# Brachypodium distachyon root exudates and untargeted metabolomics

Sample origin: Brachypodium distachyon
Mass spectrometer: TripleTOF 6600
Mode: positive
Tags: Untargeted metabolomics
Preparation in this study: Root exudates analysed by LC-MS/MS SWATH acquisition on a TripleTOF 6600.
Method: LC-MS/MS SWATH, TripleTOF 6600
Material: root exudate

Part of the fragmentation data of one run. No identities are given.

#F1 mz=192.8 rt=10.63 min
100.1 = 100; 114.1 = 26; 70.1 = 19; 152.0 = 14; 118.9 = 10
56.0 = 9; 190.0 = 8; 72.9 = 8; 108.0 = 7; 100.9 = 6
87.1 = 5; 61.0 = 5; 79.0 = 5; 86.1 = 5

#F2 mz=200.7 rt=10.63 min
135.9 = 100; 100.1 = 96; 197.1 = 94; 198.1 = 83; 57.9 = 59
101.1 = 53; 120.9 = 51; 119.9 = 47; 164.0 = 38; 137.9 = 29
72.9 = 25; 70.1 = 24; 59.9 = 22; 122.9 = 18

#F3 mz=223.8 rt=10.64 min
103.0 = 100; 147.0 = 56; 143.0 = 26; 128.9 = 23; 131.0 = 23
174.9 = 18; 79.0 = 14; 105.0 = 13; 128.0 = 12; 61.0 = 12
132.1 = 12; 62.0 = 11; 104.0 = 11; 148.0 = 11

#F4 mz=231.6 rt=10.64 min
70.1 = 100; 116.1 = 91; 86.1 = 75; 147.0 = 51; 152.9 = 33
151.0 = 26; 119.0 = 23; 74.9 = 20; 69.1 = 14; 132.9 = 13
102.9 = 13; 185.0 = 13; 137.9 = 11; 72.1 = 11

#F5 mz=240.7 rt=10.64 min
164.0 = 100; 149.0 = 71; 196.1 = 28; 147.0 = 21; 218.0 = 17
166.0 = 16; 168.9 = 16; 86.0 = 14; 151.0 = 13; 165.0 = 10
119.0 = 10; 150.0 = 9; 174.9 = 7; 166.9 = 5

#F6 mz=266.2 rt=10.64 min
196.1 = 100; 181.0 = 67; 117.0 = 63; 133.9 = 56; 118.9 = 46
134.9 = 39; 101.9 = 25; 195.9 = 24; 197.0 = 20; 102.0 = 20
137.0 = 19; 136.9 = 17; 180.0 = 15; 166.0 = 14

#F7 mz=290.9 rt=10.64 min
136.1 = 100; 152.1 = 66; 218.0 = 56; 133.9 = 35; 137.0 = 29
196.1 = 25; 118.9 = 24; 136.9 = 23; 135.0 = 21; 102.1 = 19
149.0 = 19; 151.9 = 18; 112.0 = 18; 174.9 = 15

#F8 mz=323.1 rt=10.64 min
152.1 = 100; 164.0 = 87; 152.9 = 81; 196.1 = 75; 170.9 = 70
136.1 = 65; 252.0 = 60; 180.0 = 54; 172.9 = 48; 250.0 = 42
218.0 = 42; 112.0 = 33; 154.9 = 29; 242.0 = 28

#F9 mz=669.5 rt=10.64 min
196.1 = 100; 530.2 = 31; 234.0 = 24; 379.1 = 18; 182.1 = 17
218.0 = 16; 152.1 = 12; 136.1 = 11; 391.1 = 11; 531.2 = 8
413.1 = 7; 361.1 = 6; 197.1 = 6; 441.1 = 6

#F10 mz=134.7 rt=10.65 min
63.0 = 100; 59.0 = 90; 51.5 = 85; 83.0 = 59; 82.5 = 58
72.9 = 42; 75.0 = 40; 74.5 = 39; 83.5 = 39; 51.0 = 31
75.5 = 30; 82.0 = 25; 76.0 = 19; 55.9 = 17

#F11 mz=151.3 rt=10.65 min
72.9 = 100; 135.0 = 27; 57.9 = 26; 102.9 = 26; 55.9 = 18
87.9 = 16; 59.9 = 14; 63.0 = 12; 61.0 = 11; 74.9 = 10
117.9 = 8; 135.9 = 8; 132.9 = 7; 116.9 = 6

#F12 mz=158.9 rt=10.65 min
79.0 = 100; 64.0 = 56; 61.0 = 13; 113.0 = 9; 58.1 = 7
112.0 = 6; 63.0 = 4; 81.0 = 4; 62.0 = 4; 57.9 = 4
120.9 = 3; 119.9 = 3; 135.9 = 2; 80.0 = 2
